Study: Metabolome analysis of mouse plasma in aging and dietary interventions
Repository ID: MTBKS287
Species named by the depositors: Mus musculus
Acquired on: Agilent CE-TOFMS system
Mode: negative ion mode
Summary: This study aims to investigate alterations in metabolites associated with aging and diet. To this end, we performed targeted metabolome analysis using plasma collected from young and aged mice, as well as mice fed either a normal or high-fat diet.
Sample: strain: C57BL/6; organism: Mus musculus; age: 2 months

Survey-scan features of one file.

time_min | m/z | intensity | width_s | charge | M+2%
14.59 | 118.896 | 1.5e3 | 5 | - | -
14.60 | 119.810 | 8.2e3 | 5 | - | -
14.60 | 115.039 | 2.1e3 | 10 | - | -
14.60 | 118.515 | 2.0e3 | 7 | - | -
14.62 | 92.191 | 4.7e3 | 7 | - | -
14.62 | 60.891 | 2.6e3 | 10 | - | -
14.63 | 120.678 | 3.1e3 | 7 | - | -
14.63 | 61.364 | 2.0e3 | 5 | - | -
14.63 | 118.465 | 1.8e3 | 5 | - | -
14.65 | 60.583 | 3.7e3 | 5 | - | -
14.65 | 89.022 | 2.9e3 | 5 | - | -
14.67 | 60.094 | 9.6e3 | 4 | - | -
14.67 | 120.652 | 3.3e3 | 5 | - | -
14.67 | 61.236 | 2.1e3 | 9 | - | -
14.67 | 61.282 | 2.0e3 | 4 | - | -
14.67 | 72.994 | 1.5e3 | 84 | - | -
14.69 | 123.990 | 1.9e3 | 23 | - | -
14.70 | 120.174 | 7.4e3 | 9 | - | -
14.71 | 58.942 | 4.4e3 | 5 | - | -
14.71 | 120.959 | 2.4e3 | 3 | - | -
14.71 | 118.401 | 1.9e3 | 5 | - | -
14.71 | 106.022 | 1.8e3 | 52 | - | -
14.72 | 60.882 | 2.5e3 | 7 | - | -
14.72 | 118.149 | 1.9e3 | 5 | - | -
14.72 | 121.715 | 1.5e3 | 4 | - | -
14.73 | 58.648 | 3.9e3 | 5 | - | -
14.76 | 58.972 | 4.4e3 | 9 | - | -
14.76 | 58.525 | 2.6e3 | 7 | - | -
14.77 | 60.185 | 6.7e3 | 13 | - | -
14.77 | 118.819 | 1.6e3 | 5 | - | -
14.78 | 60.121 | 8.3e3 | 5 | - | -
14.78 | 92.230 | 4.1e3 | 7 | - | -
14.78 | 92.269 | 3.7e3 | 7 | - | -
14.78 | 121.676 | 1.6e3 | 7 | - | -
14.79 | 134.044 | 2.8e3 | 169 | - | -
14.80 | 58.741 | 4.0e3 | 11 | - | -
14.80 | 194.984 | 3.2e3 | 21 | - | -
14.80 | 60.954 | 2.5e3 | 4 | - | -
14.80 | 118.674 | 1.7e3 | 6 | - | -
14.81 | 60.094 | 9.8e3 | 6 | - | -
14.81 | 137.048 | 2.1e3 | 13 | - | -
14.81 | 121.439 | 1.9e3 | 4 | - | -
14.82 | 120.614 | 3.4e3 | 6 | - | -
14.82 | 120.805 | 3.1e3 | 3 | - | -
14.82 | 60.864 | 2.7e3 | 7 | - | -
14.84 | 60.501 | 3.9e3 | 9 | - | -
14.84 | 60.569 | 3.7e3 | 7 | - | -
14.84 | 121.830 | 1.4e3 | 5 | - | -
14.85 | 60.791 | 2.9e3 | 7 | - | -
14.85 | 155.005 | 2.4e3 | 54 | - | -
14.85 | 150.044 | 1.5e3 | 20 | - | -
14.86 | 61.829 | 1.4e3 | 8 | - | -
14.87 | 121.343 | 2.0e3 | 5 | - | -
14.87 | 61.473 | 1.8e3 | 9 | - | -
14.88 | 61.656 | 1.5e3 | 7 | - | -
14.90 | 194.989 | 2.9e3 | 6 | - | -
14.91 | 94.992 | 1.8e3 | 19 | - | -
14.92 | 118.389 | 1.9e3 | 11 | - | -
14.94 | 120.243 | 5.5e3 | 6 | - | -
14.94 | 92.370 | 2.7e3 | 7 | - | -
14.94 | 62.028 | 2.3e3 | 4 | - | -
14.95 | 187.007 | 2.9e3 | 9 | - | -
14.96 | 120.320 | 4.9e3 | 6 | - | -
14.96 | 118.959 | 1.7e3 | 8 | - | -
14.97 | 92.143 | 1.1e4 | 5 | - | -
14.97 | 92.292 | 3.6e3 | 5 | - | -
14.97 | 121.138 | 2.7e3 | 10 | - | -
14.97 | 124.040 | 1.9e3 | 7 | - | -
14.97 | 61.783 | 1.4e3 | 4 | - | -
14.98 | 60.149 | 7.4e3 | 10 | - | -
14.98 | 60.185 | 6.6e3 | 9 | - | -
14.98 | 118.744 | 1.6e3 | 6 | - | -
15.00 | 60.167 | 7.0e3 | 38 | - | -
15.00 | 60.922 | 2.4e3 | 6 | - | -
15.00 | 92.442 | 2.4e3 | 7 | - | -
15.00 | 103.010 | 1.9e3 | 4 | - | -
15.01 | 60.203 | 6.1e3 | 13 | - | -
15.01 | 121.279 | 2.3e3 | 5 | - | -
15.02 | 118.819 | 1.6e3 | 5 | - | -
15.05 | 58.938 | 4.5e3 | 9 | - | -
15.05 | 134.044 | 2.7e3 | 6 | - | -
15.05 | 92.638 | 1.5e3 | 6 | - | -
15.06 | 120.174 | 7.4e3 | 14 | - | -
15.06 | 61.090 | 3.1e3 | 10 | - | -
15.06 | 61.245 | 2.1e3 | 13 | - | -
15.07 | 60.113 | 8.7e3 | 12 | - | -
15.08 | 92.133 | 1.2e4 | 3 | - | -
15.08 | 92.191 | 5.3e3 | 54 | - | -
15.08 | 58.551 | 2.9e3 | 6 | - | -
15.08 | 61.282 | 2.1e3 | 6 | - | -
15.08 | 123.990 | 2.0e3 | 10 | - | -
15.08 | 61.765 | 1.4e3 | 5 | - | -
15.09 | 120.665 | 3.2e3 | 7 | - | -
15.09 | 92.482 | 2.1e3 | 5 | - | -
15.09 | 118.782 | 1.6e3 | 3 | - | -
15.10 | 103.041 | 3.7e3 | 17 | - | -
15.10 | 137.044 | 2.0e3 | 24 | - | -
15.10 | 118.972 | 1.7e3 | 7 | - | -
15.11 | 144.991 | 3.0e3 | 31 | - | -
15.14 | 92.219 | 4.2e3 | 11 | - | -
15.14 | 60.628 | 3.4e3 | 3 | - | -
15.16 | 92.314 | 3.3e3 | 11 | - | -
15.16 | 120.633 | 3.3e3 | 8 | - | -
15.16 | 120.933 | 2.5e3 | 9 | - | -
15.19 | 59.761 | 1.1e4 | 5 | - | -
15.19 | 120.972 | 2.5e3 | 6 | - | -
15.19 | 77.023 | 1.7e3 | 5 | - | -
15.20 | 58.857 | 4.1e3 | 6 | - | -
15.20 | 62.028 | 2.3e3 | 5 | - | -
15.21 | 120.729 | 3.0e3 | 10 | - | -
15.21 | 121.343 | 2.1e3 | 7 | - | -
15.21 | 123.994 | 1.8e3 | 6 | - | -
15.21 | 124.036 | 1.8e3 | 14 | - | -
15.22 | 60.709 | 3.1e3 | 5 | - | -
15.22 | 60.918 | 2.4e3 | 6 | - | -
15.22 | 121.311 | 2.1e3 | 5 | - | -
15.24 | 120.703 | 3.1e3 | 9 | - | -
15.24 | 120.869 | 2.5e3 | 8 | - | -
15.25 | 121.144 | 2.6e3 | 9 | - | -
15.25 | 150.044 | 1.4e3 | 7 | - | -
15.26 | 61.291 | 2.0e3 | 7 | - | -
15.27 | 58.972 | 4.1e3 | 12 | - | -
15.27 | 121.176 | 2.4e3 | 10 | - | -
15.28 | 60.841 | 2.8e3 | 5 | - | -
15.28 | 58.489 | 2.1e3 | 4 | - | -
15.28 | 61.272 | 2.0e3 | 6 | - | -
15.28 | 89.021 | 1.9e3 | 4 | - | -
15.29 | 144.991 | 2.8e3 | 20 | - | -
15.29 | 123.990 | 1.9e3 | 33 | - | -
15.30 | 58.616 | 3.5e3 | 5 | - | -
15.30 | 106.018 | 1.7e3 | 4 | - | -
15.31 | 61.200 | 2.3e3 | 5 | - | -
15.32 | 60.637 | 3.3e3 | 6 | - | -
15.32 | 61.090 | 3.0e3 | 9 | - | -
15.32 | 118.155 | 1.9e3 | 6 | - | -
15.34 | 58.942 | 4.4e3 | 5 | - | -
15.35 | 124.040 | 1.7e3 | 7 | - | -
15.36 | 129.054 | 4.8e3 | 11 | 1 | -
15.36 | 58.848 | 4.1e3 | 6 | - | -
15.36 | 62.034 | 2.4e3 | 4 | - | -
15.36 | 73.029 | 1.6e3 | 17 | - | -
15.37 | 120.524 | 3.8e3 | 6 | - | -
15.37 | 121.728 | 1.5e3 | 7 | - | -
15.38 | 60.148 | 7.2e3 | 11 | - | -
15.38 | 60.859 | 2.5e3 | 5 | - | -
15.38 | 61.578 | 1.6e3 | 7 | - | -
15.39 | 61.605 | 1.5e3 | 5 | - | -
15.40 | 60.121 | 9.0e3 | 5 | - | -
15.40 | 128.036 | 6.0e3 | 10 | - | -
15.40 | 118.972 | 1.7e3 | 4 | - | -
15.43 | 60.705 | 3.1e3 | 4 | - | -
15.43 | 60.945 | 2.5e3 | 6 | - | -
15.43 | 118.249 | 2.1e3 | 5 | - | -
15.43 | 131.036 | 1.8e3 | 9 | - | -
15.45 | 60.167 | 6.7e3 | 22 | - | -
15.45 | 118.414 | 2.0e3 | 9 | - | -
15.45 | 121.317 | 2.0e3 | 6 | - | -
15.45 | 61.578 | 1.6e3 | 7 | - | -
15.46 | 61.765 | 1.5e3 | 5 | - | -
15.47 | 89.024 | 1.7e3 | 41 | - | -
15.48 | 61.209 | 2.4e3 | 7 | - | -
15.48 | 121.330 | 2.0e3 | 5 | - | -
15.48 | 118.807 | 1.6e3 | 5 | - | -
15.49 | 62.028 | 2.3e3 | 7 | - | -
15.49 | 61.747 | 1.4e3 | 7 | - | -
15.50 | 60.113 | 8.4e3 | 6 | - | -
15.50 | 212.002 | 2.5e3 | 11 | - | -
15.51 | 92.133 | 1.1e4 | 5 | - | -
15.51 | 137.044 | 1.7e3 | 7 | - | -
15.53 | 61.090 | 3.1e3 | 13 | - | -
15.53 | 61.592 | 1.7e3 | 5 | - | -
15.53 | 117.979 | 1.6e3 | 7 | - | -
15.54 | 118.705 | 1.8e3 | 5 | - | -
15.55 | 60.528 | 4.0e3 | 7 | - | -
15.55 | 61.313 | 2.0e3 | 4 | - | -
15.56 | 58.938 | 4.3e3 | 7 | - | -
15.56 | 58.517 | 2.4e3 | 5 | - | -
15.56 | 294.982 | 2.4e3 | 54 | - | -
15.56 | 61.259 | 2.2e3 | 9 | - | -
15.56 | 61.200 | 2.2e3 | 5 | - | -
15.56 | 121.587 | 1.7e3 | 6 | - | -
15.57 | 60.700 | 3.1e3 | 3 | - | -
15.57 | 124.036 | 1.6e3 | 5 | - | -
15.58 | 58.972 | 4.4e3 | 12 | - | -
15.58 | 121.689 | 1.4e3 | 11 | - | -
15.59 | 60.149 | 7.2e3 | 6 | - | -
15.60 | 59.609 | 1.5e4 | 5 | - | -
15.60 | 58.968 | 4.3e3 | 8 | - | -
15.60 | 92.538 | 1.8e3 | 4 | - | -
15.61 | 121.177 | 2.4e3 | 5 | - | -
15.61 | 91.037 | 1.5e3 | 6 | - | -
15.63 | 60.121 | 8.6e3 | 6 | - | -
15.64 | 92.133 | 1.1e4 | 9 | - | -
15.64 | 144.996 | 2.6e3 | 5 | - | -
15.64 | 60.909 | 2.5e3 | 5 | - | -
15.64 | 155.000 | 1.7e3 | 11 | - | -
15.65 | 120.397 | 4.5e3 | 7 | - | -
15.65 | 60.551 | 3.6e3 | 7 | - | -
15.65 | 61.300 | 2.2e3 | 5 | - | -
15.65 | 118.098 | 2.0e3 | 4 | - | -
15.65 | 118.965 | 1.8e3 | 6 | - | -
15.67 | 61.304 | 2.2e3 | 8 | - | -
15.67 | 61.843 | 1.4e3 | 7 | - | -
15.68 | 60.185 | 6.7e3 | 32 | - | -
15.69 | 60.213 | 6.7e3 | 9 | - | -
15.69 | 118.060 | 1.9e3 | 6 | - | -
15.69 | 118.565 | 1.8e3 | 7 | - | -
15.70 | 60.167 | 6.7e3 | 7 | - | -
15.70 | 60.555 | 4.0e3 | 7 | - | -
15.70 | 61.820 | 1.4e3 | 5 | - | -
15.71 | 92.147 | 1.1e4 | 9 | - | -
15.71 | 92.191 | 4.9e3 | 19 | - | -
15.71 | 118.395 | 2.0e3 | 7 | - | -
15.71 | 92.638 | 1.5e3 | 5 | - | -
15.73 | 60.094 | 9.7e3 | 6 | - | -
15.74 | 132.030 | 1.7e3 | 7 | - | -
15.75 | 60.700 | 3.2e3 | 6 | - | -
15.76 | 60.121 | 8.4e3 | 5 | - | -
15.76 | 344.978 | 1.9e3 | 129 | - | -
15.76 | 118.921 | 1.8e3 | 4 | - | -
15.76 | 61.674 | 1.6e3 | 11 | - | -
15.77 | 120.174 | 7.3e3 | 12 | - | -
15.77 | 61.154 | 2.4e3 | 9 | - | -
15.77 | 118.844 | 1.7e3 | 6 | - | -
15.78 | 58.942 | 4.7e3 | 9 | - | -
15.78 | 61.587 | 1.7e3 | 7 | - | -
15.79 | 135.028 | 8.3e3 | 9 | - | -
15.79 | 120.562 | 3.6e3 | 6 | - | -
15.80 | 119.848 | 7.8e3 | 7 | - | -
15.80 | 58.527 | 2.8e3 | 4 | - | -
15.80 | 61.459 | 1.7e3 | 4 | - | -
15.80 | 117.954 | 1.5e3 | 7 | - | -
15.83 | 60.167 | 6.8e3 | 5 | - | -
15.83 | 60.193 | 6.6e3 | 6 | - | -
15.83 | 61.090 | 3.0e3 | 11 | - | -
15.83 | 118.889 | 1.6e3 | 6 | - | -
15.84 | 60.682 | 3.3e3 | 5 | - | -
15.84 | 58.512 | 2.4e3 | 6 | - | -
15.84 | 92.639 | 1.6e3 | 11 | - | -
15.85 | 106.022 | 1.8e3 | 39 | - | -
15.85 | 121.561 | 1.7e3 | 6 | - | -
15.86 | 118.654 | 1.7e3 | 7 | - | -
15.87 | 120.339 | 4.8e3 | 4 | - | -
15.87 | 61.820 | 1.4e3 | 5 | - | -
15.88 | 62.030 | 2.3e3 | 11 | - | -
15.88 | 61.496 | 1.8e3 | 6 | - | -
15.89 | 61.382 | 1.9e3 | 3 | - | -
15.89 | 150.044 | 1.5e3 | 31 | - | -
15.89 | 61.848 | 1.5e3 | 3 | - | -
15.92 | 92.163 | 5.4e3 | 5 | - | -
15.92 | 61.710 | 1.5e3 | 7 | - | -
15.93 | 59.983 | 1.5e4 | 10 | - | -
15.93 | 118.098 | 1.9e3 | 9 | - | -
15.93 | 121.426 | 1.9e3 | 6 | - | -
15.94 | 120.696 | 3.1e3 | 7 | - | -
15.94 | 117.055 | 2.9e3 | 19 | - | -
15.94 | 60.827 | 2.8e3 | 7 | - | -
15.95 | 60.610 | 3.3e3 | 5 | - | -
15.96 | 59.631 | 1.5e4 | 5 | - | -
15.96 | 58.696 | 4.1e3 | 5 | - | -
15.96 | 60.755 | 3.0e3 | 5 | - | -
15.97 | 58.942 | 4.6e3 | 5 | - | -
15.97 | 120.499 | 4.0e3 | 6 | - | -
15.97 | 123.994 | 1.8e3 | 8 | - | -
15.98 | 121.253 | 2.2e3 | 4 | - | -
15.98 | 121.298 | 2.0e3 | 5 | - | -
15.99 | 61.898 | 1.4e3 | 5 | - | -
16.00 | 118.857 | 1.6e3 | 6 | - | -
16.02 | 120.174 | 7.2e3 | 7 | - | -
16.02 | 120.511 | 3.8e3 | 3 | - | -
16.02 | 194.984 | 3.3e3 | 77 | - | -
16.02 | 144.991 | 3.1e3 | 30 | - | -
16.02 | 682.024 | 1.4e3 | 33 | - | -
16.03 | 60.148 | 7.1e3 | 7 | - | -
16.03 | 122.042 | 2.8e3 | 12 | - | -
16.03 | 118.306 | 1.8e3 | 5 | - | -
16.04 | 92.133 | 1.1e4 | 17 | - | -
16.04 | 58.839 | 4.1e3 | 3 | - | -
16.04 | 58.608 | 3.5e3 | 5 | - | -
16.04 | 121.895 | 1.4e3 | 5 | - | -
16.05 | 106.022 | 1.6e3 | 9 | - | -
16.06 | 58.776 | 4.3e3 | 5 | - | -
16.07 | 60.528 | 3.7e3 | 11 | - | -
16.07 | 96.974 | 1.7e3 | 23 | - | -
16.09 | 120.754 | 3.0e3 | 7 | - | -
16.09 | 121.587 | 1.8e3 | 4 | - | -
16.10 | 120.173 | 7.4e3 | 3 | - | -
16.10 | 124.040 | 1.6e3 | 5 | - | -
16.13 | 121.285 | 2.0e3 | 7 | - | -
16.14 | 60.094 | 1.0e4 | 23 | - | -
16.14 | 61.327 | 2.0e3 | 5 | - | -
16.14 | 118.211 | 1.9e3 | 8 | - | -
16.15 | 59.797 | 9.6e3 | 4 | - | -
16.15 | 60.329 | 5.0e3 | 7 | - | -
16.16 | 60.288 | 5.7e3 | 5 | - | -
16.16 | 61.236 | 2.2e3 | 4 | - | -
16.16 | 121.689 | 1.5e3 | 6 | - | -
16.17 | 92.214 | 4.4e3 | 4 | - | -
16.17 | 144.996 | 2.5e3 | 7 | - | -
16.17 | 123.994 | 1.7e3 | 5 | - | -
16.18 | 118.642 | 1.8e3 | 11 | - | -
16.19 | 60.167 | 6.8e3 | 25 | - | -
16.19 | 58.870 | 4.1e3 | 7 | - | -
16.19 | 92.515 | 2.0e3 | 17 | - | -
16.19 | 118.439 | 1.9e3 | 5 | - | -
16.20 | 77.022 | 1.6e3 | 9 | - | -
16.23 | 58.758 | 4.1e3 | 5 | - | -
16.24 | 59.698 | 1.2e4 | 11 | - | -
16.24 | 61.240 | 2.2e3 | 15 | - | -
16.25 | 61.090 | 3.1e3 | 23 | - | -
16.27 | 120.761 | 2.9e3 | 9 | - | -
16.27 | 121.477 | 1.7e3 | 6 | - | -
16.28 | 119.867 | 7.8e3 | 6 | - | -
16.28 | 167.019 | 3.3e3 | 11 | - | -
16.28 | 163.028 | 1.6e3 | 12 | - | -
16.30 | 194.989 | 2.9e3 | 5 | - | -
16.30 | 179.020 | 2.7e3 | 7 | - | -
16.30 | 92.381 | 2.6e3 | 7 | - | -
16.30 | 121.612 | 1.7e3 | 6 | - | -
16.30 | 123.986 | 1.5e3 | 6 | - | -
16.32 | 61.309 | 2.0e3 | 7 | - | -
16.33 | 61.336 | 2.0e3 | 6 | - | -
16.33 | 150.048 | 1.7e3 | 7 | - | -
16.34 | 92.133 | 1.1e4 | 4 | - | -
16.34 | 60.673 | 3.3e3 | 7 | - | -
16.34 | 137.043 | 2.0e3 | 16 | - | -
16.34 | 118.730 | 1.7e3 | 5 | - | -
16.35 | 58.714 | 4.0e3 | 6 | - | -
16.35 | 106.022 | 1.6e3 | 11 | - | -
16.36 | 59.905 | 7.8e3 | 5 | - | -
16.36 | 92.191 | 5.0e3 | 31 | - | -
16.36 | 60.818 | 2.9e3 | 8 | - | -
16.36 | 179.016 | 2.8e3 | 4 | - | -
16.36 | 94.992 | 2.1e3 | 162 | - | -
16.36 | 61.669 | 1.6e3 | 5 | - | -
16.36 | 61.738 | 1.5e3 | 7 | - | -
16.38 | 60.207 | 6.5e3 | 5 | - | -
16.38 | 58.972 | 4.2e3 | 16 | - | -
16.38 | 62.027 | 2.5e3 | 13 | - | -
16.38 | 121.349 | 2.0e3 | 5 | - | -
16.38 | 61.491 | 1.7e3 | 5 | - | -
16.39 | 120.645 | 3.1e3 | 3 | - | -
16.42 | 61.263 | 2.2e3 | 3 | - | -
16.42 | 123.990 | 1.7e3 | 21 | - | -
16.44 | 61.109 | 3.1e3 | 11 | - | -
16.44 | 121.394 | 1.9e3 | 7 | - | -
16.44 | 118.768 | 1.7e3 | 12 | - | -
16.44 | 682.023 | 1.5e3 | 43 | - | -
16.45 | 120.174 | 7.6e3 | 19 | - | -
16.46 | 92.219 | 4.3e3 | 4 | - | -
16.46 | 120.754 | 2.9e3 | 8 | - | -
16.46 | 61.241 | 2.2e3 | 4 | - | -
16.46 | 96.974 | 1.7e3 | 25 | - | -
16.47 | 77.023 | 1.7e3 | 33 | - | -
16.48 | 137.048 | 1.8e3 | 7 | - | -
16.48 | 61.546 | 1.7e3 | 8 | - | -
16.49 | 60.546 | 3.7e3 | 10 | - | -
16.49 | 92.454 | 2.2e3 | 7 | - | -
16.49 | 72.993 | 1.5e3 | 249 | - | -
16.52 | 119.651 | 1.2e4 | 7 | - | -
16.52 | 60.927 | 2.4e3 | 6 | - | -
16.52 | 118.629 | 1.8e3 | 5 | - | -
16.53 | 121.202 | 2.2e3 | 5 | - | -
16.53 | 118.928 | 1.7e3 | 7 | - | -
16.53 | 61.564 | 1.5e3 | 7 | - | -
16.54 | 60.356 | 5.0e3 | 9 | - | -
16.55 | 60.185 | 6.8e3 | 71 | - | -
16.56 | 61.491 | 1.7e3 | 7 | - | -
16.56 | 150.044 | 1.5e3 | 25 | - | -
16.57 | 60.465 | 4.1e3 | 8 | - | -
16.59 | 193.100 | 1.2e4 | 13 | 1 | -
16.59 | 59.896 | 8.4e3 | 4 | - | -
16.59 | 58.669 | 4.0e3 | 8 | - | -
16.59 | 58.496 | 2.1e3 | 7 | - | -
16.59 | 121.605 | 1.7e3 | 5 | - | -
16.61 | 59.941 | 7.4e3 | 8 | - | -
16.61 | 120.524 | 3.6e3 | 4 | - | -
16.61 | 194.984 | 3.2e3 | 21 | - | -
16.61 | 60.954 | 2.5e3 | 5 | - | -
16.61 | 121.522 | 1.7e3 | 5 | - | -
16.62 | 118.730 | 1.7e3 | 6 | - | -
16.63 | 60.564 | 3.7e3 | 4 | - | -
16.63 | 122.042 | 2.7e3 | 6 | - | -
16.63 | 155.004 | 2.1e3 | 60 | - | -
16.63 | 118.972 | 1.6e3 | 4 | - | -
16.64 | 120.275 | 5.4e3 | 9 | - | -
16.64 | 146.044 | 3.8e3 | 11 | 1 | -
16.65 | 61.263 | 2.1e3 | 5 | - | -
16.65 | 106.022 | 1.9e3 | 79 | - | -
16.66 | 61.090 | 3.0e3 | 3 | - | -
16.67 | 92.133 | 1.1e4 | 15 | - | -
16.67 | 59.757 | 1.1e4 | 7 | - | -
16.67 | 92.163 | 5.5e3 | 9 | - | -
16.67 | 58.569 | 3.2e3 | 3 | - | -
16.68 | 92.191 | 5.1e3 | 61 | - | -
16.68 | 92.314 | 3.4e3 | 13 | - | -
16.68 | 58.507 | 2.2e3 | 7 | - | -
16.68 | 121.215 | 2.1e3 | 5 | - | -
16.69 | 59.980 | 1.5e4 | 15 | - | -
16.71 | 59.983 | 1.5e4 | 18 | - | -
